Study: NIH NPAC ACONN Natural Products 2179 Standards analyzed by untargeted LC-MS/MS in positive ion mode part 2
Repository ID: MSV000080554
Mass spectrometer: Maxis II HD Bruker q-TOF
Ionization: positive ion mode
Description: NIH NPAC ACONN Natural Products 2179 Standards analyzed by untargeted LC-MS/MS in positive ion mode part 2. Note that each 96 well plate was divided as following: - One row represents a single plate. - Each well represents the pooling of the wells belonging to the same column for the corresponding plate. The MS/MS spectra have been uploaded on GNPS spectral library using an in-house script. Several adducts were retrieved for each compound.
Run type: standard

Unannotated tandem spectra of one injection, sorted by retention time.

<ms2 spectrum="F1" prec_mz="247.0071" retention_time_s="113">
<mz_values>140.998 143.013 143.984 153.894 159.008 168.920 168.993 171.906 186.929 187.003</mz_values>
<intensity_values>26 30 31 27 100 29 30 42 60 77</intensity_values>
</ms2>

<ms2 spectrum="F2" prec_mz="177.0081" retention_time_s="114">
<mz_values>86.003 86.995 95.009 96.007 104.015 105.013 108.995 116.007 117.004 147.007</mz_values>
<intensity_values>47 14 100 23 46 14 13 25 13 13</intensity_values>
</ms2>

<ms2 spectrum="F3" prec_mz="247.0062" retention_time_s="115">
<mz_values>90.902 143.013 143.983 153.894 159.008 168.918 168.992 171.905 186.929 187.002</mz_values>
<intensity_values>22 39 34 33 100 32 25 34 60 53</intensity_values>
</ms2>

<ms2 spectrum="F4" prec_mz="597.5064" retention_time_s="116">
<mz_values>152.948 172.996 247.930 376.979 472.502 519.480 519.699 528.495 528.995 565.950</mz_values>
<intensity_values>13 11 9 12 15 26 16 100 25 22</intensity_values>
</ms2>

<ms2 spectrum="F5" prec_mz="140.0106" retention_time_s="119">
<mz_values>78.996 97.007 99.004 101.993 108.993 117.016 119.015 125.967 127.000 137.950</mz_values>
<intensity_values>55 62 100 23 22 20 21 16 15 27</intensity_values>
</ms2>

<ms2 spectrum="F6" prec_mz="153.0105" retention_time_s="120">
<mz_values>78.996 88.994 97.007 101.015 110.018 122.970 123.010 140.981 141.015 141.989</mz_values>
<intensity_values>14 17 100 10 24 17 23 30 36 18</intensity_values>
</ms2>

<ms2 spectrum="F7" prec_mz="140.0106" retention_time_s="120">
<mz_values>78.993 80.986 91.914 97.008 99.004 110.036 120.988 124.960 125.972 126.979</mz_values>
<intensity_values>30 12 10 58 100 14 10 26 16 19</intensity_values>
</ms2>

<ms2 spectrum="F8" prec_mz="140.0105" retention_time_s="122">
<mz_values>78.998 80.991 88.993 97.007 99.003 110.008 117.015 119.015 124.968 126.980</mz_values>
<intensity_values>15 16 9 84 100 12 13 10 11 11</intensity_values>
</ms2>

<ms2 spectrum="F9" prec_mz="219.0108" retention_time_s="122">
<mz_values>97.012 99.001 122.985 140.998 143.983 145.938 145.983 158.954 159.007 219.008</mz_values>
<intensity_values>10 9 7 30 44 6 7 8 100 9</intensity_values>
</ms2>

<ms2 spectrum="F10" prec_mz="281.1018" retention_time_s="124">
<mz_values>105.046 116.869 147.995 154.041 170.986 198.999 202.972 207.025 249.074 281.100</mz_values>
<intensity_values>13 18 18 12 14 13 10 13 50 100</intensity_values>
</ms2>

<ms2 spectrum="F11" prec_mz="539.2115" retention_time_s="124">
<mz_values>249.073 281.100 282.103</mz_values>
<intensity_values>13 100 13</intensity_values>
</ms2>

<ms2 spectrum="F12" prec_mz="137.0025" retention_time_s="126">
<mz_values>76.995 77.986 86.003 86.992 95.009 95.999 96.999 104.015 116.006 125.010</mz_values>
<intensity_values>11 52 26 100 100 82 15 83 26 9</intensity_values>
</ms2>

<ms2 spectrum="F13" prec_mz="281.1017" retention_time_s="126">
<mz_values>86.003 93.069 96.046 118.083 119.051 167.005 194.045 203.049 249.072 281.102</mz_values>
<intensity_values>15 28 13 22 27 16 24 13 29 100</intensity_values>
</ms2>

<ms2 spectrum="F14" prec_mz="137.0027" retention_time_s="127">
<mz_values>77.988 86.001 86.992 95.009 95.999 100.985 104.014 116.006 118.947 120.965</mz_values>
<intensity_values>21 27 67 100 81 3 38 12 3 3</intensity_values>
</ms2>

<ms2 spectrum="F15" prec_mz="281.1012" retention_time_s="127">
<mz_values>135.079 146.041 152.996 167.058 173.048 194.999 195.022 202.980 249.072 281.101</mz_values>
<intensity_values>7 9 9 7 13 7 7 14 32 100</intensity_values>
</ms2>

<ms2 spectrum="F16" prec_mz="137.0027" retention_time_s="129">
<mz_values>77.986 86.002 86.993 87.997 90.002 95.009 95.999 97.005 104.015 116.006</mz_values>
<intensity_values>14 20 67 6 6 100 38 6 57 10</intensity_values>
</ms2>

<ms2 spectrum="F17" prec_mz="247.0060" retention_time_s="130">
<mz_values>125.002 143.013 143.984 153.894 159.008 168.919 168.992 171.906 186.929 187.004</mz_values>
<intensity_values>23 47 30 19 100 23 20 38 48 57</intensity_values>
</ms2>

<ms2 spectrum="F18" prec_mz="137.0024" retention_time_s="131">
<mz_values>77.987 86.003 86.993 95.009 95.998 97.003 104.015 108.013 116.007 125.013</mz_values>
<intensity_values>12 19 59 100 52 13 45 5 7 12</intensity_values>
</ms2>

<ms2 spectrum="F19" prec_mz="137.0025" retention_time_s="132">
<mz_values>77.988 86.002 86.992 95.008 95.999 104.013 105.007 116.005 116.994 125.008</mz_values>
<intensity_values>62 43 91 76 100 63 12 11 14 15</intensity_values>
</ms2>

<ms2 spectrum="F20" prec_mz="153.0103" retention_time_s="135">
<mz_values>78.995 97.009 101.013 104.996 109.010 110.021 123.008 132.015 140.979 142.998</mz_values>
<intensity_values>23 100 17 14 13 35 28 15 43 19</intensity_values>
</ms2>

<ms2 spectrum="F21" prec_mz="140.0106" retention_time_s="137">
<mz_values>78.997 80.992 88.990 97.007 99.003 110.009 111.997 117.009 119.018 124.964</mz_values>
<intensity_values>58 48 24 100 87 39 12 23 38 57</intensity_values>
</ms2>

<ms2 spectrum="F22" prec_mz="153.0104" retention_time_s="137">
<mz_values>78.997 90.980 97.007 101.016 104.992 110.020 138.998 140.983 141.987 142.993</mz_values>
<intensity_values>9 13 100 10 20 26 9 24 18 11</intensity_values>
</ms2>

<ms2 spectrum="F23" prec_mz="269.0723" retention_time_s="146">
<mz_values>79.020 86.003 95.010 104.015 107.000 116.007 125.013 134.980 152.994 259.101</mz_values>
<intensity_values>50 35 100 53 13 46 24 18 14 20</intensity_values>
</ms2>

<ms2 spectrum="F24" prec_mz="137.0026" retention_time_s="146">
<mz_values>74.013 77.987 86.003 86.992 95.009 95.999 97.004 104.016 116.005 125.012</mz_values>
<intensity_values>8 32 8 86 100 90 8 42 17 13</intensity_values>
</ms2>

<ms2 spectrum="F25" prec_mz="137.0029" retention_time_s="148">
<mz_values>76.997 77.989 78.996 86.002 86.992 95.009 95.999 97.003 104.015 116.008</mz_values>
<intensity_values>7 21 7 20 98 100 76 8 65 17</intensity_values>
</ms2>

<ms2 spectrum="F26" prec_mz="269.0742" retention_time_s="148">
<mz_values>79.023 95.005 104.016 116.007 125.014 133.101 146.005 159.031 200.061 215.031</mz_values>
<intensity_values>29 61 51 100 23 22 40 21 28 37</intensity_values>
</ms2>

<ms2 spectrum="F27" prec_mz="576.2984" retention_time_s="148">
<mz_values>121.064 175.133 189.120 203.114 286.182 314.175 315.135 315.179 498.154 576.296</mz_values>
<intensity_values>5 10 7 5 37 75 6 16 8 100</intensity_values>
</ms2>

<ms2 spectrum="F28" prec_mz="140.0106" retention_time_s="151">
<mz_values>78.996 80.991 92.988 97.007 99.002 110.010 122.020 122.970 125.953 125.974</mz_values>
<intensity_values>36 17 20 98 100 17 20 21 21 19</intensity_values>
</ms2>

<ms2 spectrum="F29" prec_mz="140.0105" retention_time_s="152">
<mz_values>78.993 80.991 88.993 90.988 97.008 97.993 99.003 101.997 122.986 124.963</mz_values>
<intensity_values>32 26 20 18 73 16 100 19 22 28</intensity_values>
</ms2>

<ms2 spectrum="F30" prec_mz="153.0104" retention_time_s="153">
<mz_values>74.932 78.996 97.008 101.014 104.995 109.010 123.015 140.982 141.018 141.986</mz_values>
<intensity_values>8 16 100 10 22 10 9 39 17 16</intensity_values>
</ms2>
